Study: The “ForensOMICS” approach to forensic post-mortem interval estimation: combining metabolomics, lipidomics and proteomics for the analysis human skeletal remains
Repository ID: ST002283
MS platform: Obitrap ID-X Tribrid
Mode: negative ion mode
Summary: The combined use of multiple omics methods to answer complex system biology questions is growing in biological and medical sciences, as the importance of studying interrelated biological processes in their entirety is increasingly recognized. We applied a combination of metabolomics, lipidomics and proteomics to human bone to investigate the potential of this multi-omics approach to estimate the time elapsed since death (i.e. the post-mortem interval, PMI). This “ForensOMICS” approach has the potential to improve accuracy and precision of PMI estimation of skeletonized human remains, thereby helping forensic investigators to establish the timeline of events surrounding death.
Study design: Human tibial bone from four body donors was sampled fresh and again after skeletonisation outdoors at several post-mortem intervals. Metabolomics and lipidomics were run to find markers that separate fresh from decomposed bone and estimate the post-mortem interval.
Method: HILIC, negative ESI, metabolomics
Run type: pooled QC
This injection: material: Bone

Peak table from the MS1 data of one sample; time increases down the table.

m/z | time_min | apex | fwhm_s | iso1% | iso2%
442.892 | 8.12 | 6.0e4 | 20 | - | -
903.652 | 8.12 | 5.7e4 | 6 | 62 | -
919.686 | 8.13 | 2.1e5 | 16 | - | -
664.511 | 8.13 | 1.6e5 | 5 | 48 | -
446.904 | 8.13 | 1.6e5 | 20 | - | -
710.501 | 8.13 | 1.6e5 | 5 | 52 | -
520.908 | 8.13 | 1.1e5 | 20 | - | -
589.518 | 8.13 | 7.8e4 | 14 | 45 | -
635.533 | 8.13 | 5.9e4 | 4 | - | -
909.662 | 8.14 | 9.2e4 | 29 | - | -
811.586 | 8.14 | 9.0e4 | 13 | 65 | -
582.878 | 8.14 | 7.4e4 | 19 | - | -
785.568 | 8.14 | 5.1e4 | 14 | - | -
626.534 | 8.15 | 1.0e5 | 6 | 35 | -
514.891 | 8.15 | 9.3e4 | 20 | - | -
483.326 | 8.15 | 9.3e4 | 21 | - | -
875.731 | 8.15 | 8.7e4 | 9 | 53 | -
756.549 | 8.15 | 8.6e4 | 6 | 47 | -
960.680 | 8.15 | 7.5e4 | 15 | - | -
730.538 | 8.15 | 7.2e4 | 5 | 44 | -
986.695 | 8.15 | 6.6e4 | 22 | - | -
878.553 | 8.15 | 5.3e4 | 15 | - | -
916.693 | 8.15 | 4.5e4 | 5 | - | -
616.505 | 8.15 | 4.5e4 | 5 | - | -
722.564 | 8.15 | 4.5e4 | 5 | - | -
1041.717 | 8.16 | 7.1e4 | 14 | - | -
643.374 | 8.17 | 8.8e4 | 75 | - | -
412.121 | 8.17 | 6.0e4 | 7 | - | -
853.689 | 8.17 | 5.5e4 | 8 | - | -
840.470 | 8.17 | 5.0e4 | 78 | - | -
510.879 | 8.17 | 4.9e4 | 20 | - | -
574.495 | 8.18 | 2.2e5 | 5 | 35 | 32
932.725 | 8.18 | 8.5e4 | 17 | - | -
601.514 | 8.18 | 8.2e4 | 5 | 36 | -
1020.700 | 8.18 | 6.3e4 | 35 | - | -
783.561 | 8.18 | 6.2e4 | 4 | 43 | -
919.597 | 8.18 | 5.3e4 | 18 | - | -
931.613 | 8.18 | 4.4e4 | 10 | - | -
723.576 | 8.19 | 2.1e5 | 6 | 48 | -
831.560 | 8.19 | 1.2e5 | 17 | - | -
